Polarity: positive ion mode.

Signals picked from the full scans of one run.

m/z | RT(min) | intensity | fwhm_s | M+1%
623.5 | 125.92 | 4.5e5 | 64 | -
817.0 | 125.92 | 4.3e5 | 21 | -
801.1 | 125.96 | 6.4e5 | 18 | 77
846.6 | 125.96 | 5.1e5 | 21 | -
614.3 | 126.00 | 1.3e6 | 29 | 43
666.8 | 126.00 | 7.3e5 | 57 | -
658.5 | 126.00 | 6.6e5 | 13 | 46
877.9 | 126.00 | 5.8e5 | 34 | -
526.5 | 126.05 | 1.0e6 | 19 | 49
570.5 | 126.05 | 1.0e6 | 16 | 41
702.9 | 126.05 | 5.6e5 | 75 | -
848.3 | 126.05 | 5.2e5 | 21 | -
666.1 | 126.05 | 4.5e5 | 50 | -
765.9 | 126.09 | 4.5e6 | 27 | 40
767.8 | 126.09 | 1.9e6 | 19 | 56
485.2 | 126.09 | 1.9e6 | 13 | 34
482.2 | 126.09 | 1.2e6 | 16 | -
510.7 | 126.09 | 8.6e5 | 22 | -
438.4 | 126.09 | 7.1e5 | 19 | 46
774.9 | 126.09 | 5.1e5 | 53 | -
740.2 | 126.14 | 6.5e6 | 11 | 39
502.2 | 126.14 | 5.3e6 | 16 | 41
739.4 | 126.14 | 4.4e6 | 11 | -
985.8 | 126.14 | 2.3e6 | 11 | -
513.4 | 126.14 | 1.1e6 | 16 | 36
371.2 | 126.14 | 5.7e5 | 60 | -
1138.7 | 126.14 | 4.4e5 | 16 | -
553.9 | 126.18 | 1.3e7 | 66 | -
555.9 | 126.18 | 4.8e6 | 63 | 34
765.4 | 126.18 | 2.4e6 | 16 | -
555.0 | 126.32 | 5.7e6 | 69 | -
535.8 | 126.32 | 8.9e5 | 40 | -
395.3 | 126.32 | 5.8e5 | 103 | -
553.3 | 126.37 | 2.8e6 | 46 | -
429.1 | 126.41 | 5.2e5 | 14 | -
654.2 | 126.45 | 3.9e6 | 56 | 41
653.5 | 126.45 | 7.7e5 | 28 | -
1188.8 | 126.45 | 7.1e5 | 40 | 73
367.2 | 126.55 | 4.3e5 | 25 | 37
538.7 | 126.69 | 6.4e5 | 49 | -
